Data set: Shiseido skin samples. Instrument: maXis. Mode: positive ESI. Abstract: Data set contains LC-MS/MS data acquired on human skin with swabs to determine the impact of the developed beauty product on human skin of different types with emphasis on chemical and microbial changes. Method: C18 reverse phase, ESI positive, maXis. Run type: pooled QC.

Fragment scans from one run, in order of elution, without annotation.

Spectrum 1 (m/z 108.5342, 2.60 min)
98.512:100 100.028:21

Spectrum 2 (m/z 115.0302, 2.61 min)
103.519:100 112.523:94

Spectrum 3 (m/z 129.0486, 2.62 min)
95.027:32 102.051:26 129.052:100

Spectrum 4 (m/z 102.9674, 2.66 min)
84.942:52 85.062:94 102.967:100

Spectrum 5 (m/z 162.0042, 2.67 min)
84.960:40 113.028:40 125.976:22 138.991:44 143.995:69 152.047:34 162.004:100

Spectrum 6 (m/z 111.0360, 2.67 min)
74.975:7 79.016:51 90.005:33 97.024:100 100.024:22

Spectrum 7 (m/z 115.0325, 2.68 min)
103.524:17 115.036:100

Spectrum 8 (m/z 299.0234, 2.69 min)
120.041:16 170.949:19 181.048:12 194.901:18 222.993:11 250.937:22 270.912:18 292.928:11 297.063:12 299.026:100

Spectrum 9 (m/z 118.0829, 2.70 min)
98.999:8 99.952:10 100.111:3 113.961:7 118.087:100

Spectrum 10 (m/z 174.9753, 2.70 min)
115.037:66 151.935:45 156.964:49 163.012:100

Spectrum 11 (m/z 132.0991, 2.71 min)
86.092:17 132.100:100

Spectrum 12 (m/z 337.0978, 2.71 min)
223.055:60 263.003:49 270.931:100 277.162:60 294.921:67 295.965:75 303.061:41 324.970:49 325.074:51 330.001:52

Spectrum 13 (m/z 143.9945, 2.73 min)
99.003:100 102.967:73 120.023:80 120.980:87 125.984:67 143.994:61

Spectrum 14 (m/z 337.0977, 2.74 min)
226.945:60 275.999:100 290.012:73 301.070:79 307.131:81 308.918:63 313.995:92 315.003:79 324.374:96 335.098:60

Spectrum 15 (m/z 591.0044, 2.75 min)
307.002:100 308.007:13 309.000:24 325.013:5

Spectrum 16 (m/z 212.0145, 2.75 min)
108.041:50 156.010:100 157.016:33 167.955:26 180.996:24 185.973:44 189.003:32 190.012:29 198.013:54 203.979:24

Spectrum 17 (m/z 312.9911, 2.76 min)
130.024:53 156.009:58 158.001:48 189.001:45 191.959:64 259.005:55 285.027:100 285.064:45 304.000:96 310.999:46

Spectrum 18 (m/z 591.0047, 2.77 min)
285.021:2 307.002:100 308.004:10 308.997:23 322.970:2 325.015:7 327.012:2

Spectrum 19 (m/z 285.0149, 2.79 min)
92.046:2 94.063:2 108.043:11 156.010:100 157.012:6 158.011:5 172.996:2 223.107:3 269.226:2

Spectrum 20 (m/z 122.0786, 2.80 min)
84.957:14 92.005:12 100.029:6 104.068:25 105.067:11 122.079:100

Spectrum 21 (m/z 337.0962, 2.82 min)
83.029:85 101.062:55 146.063:62 213.920:91 263.002:80 264.966:82 290.893:62 299.898:79 306.942:97 314.875:100

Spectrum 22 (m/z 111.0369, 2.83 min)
87.006:51 88.022:32 91.028:36 97.028:100 101.992:22 111.037:21

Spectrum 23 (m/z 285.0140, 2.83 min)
108.051:72 139.072:74 156.013:45 158.010:51 192.996:67 224.980:88 229.880:86 240.128:100 242.908:62 267.238:47

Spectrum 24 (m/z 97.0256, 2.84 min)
78.994:36 86.008:100

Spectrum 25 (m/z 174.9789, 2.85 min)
115.038:100 149.040:34 156.983:90

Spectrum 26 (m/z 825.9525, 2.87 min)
210.918:73 263.908:59 273.925:85 287.899:64 357.896:66 582.309:81 625.682:100 694.581:65 734.815:53 775.413:57

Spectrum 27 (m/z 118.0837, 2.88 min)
117.997:21 118.083:100

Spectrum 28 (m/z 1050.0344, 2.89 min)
129.052:100 130.053:20 737.865:12 841.771:20 913.608:13 939.563:15 943.987:12 944.998:18 970.680:12 1005.946:14

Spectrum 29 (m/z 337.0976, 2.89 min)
151.006:11 214.919:7 230.867:18 230.914:21 240.893:18 245.192:14 282.913:17 320.282:10 335.252:10 337.102:100

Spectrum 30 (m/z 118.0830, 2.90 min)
118.086:100 118.121:16
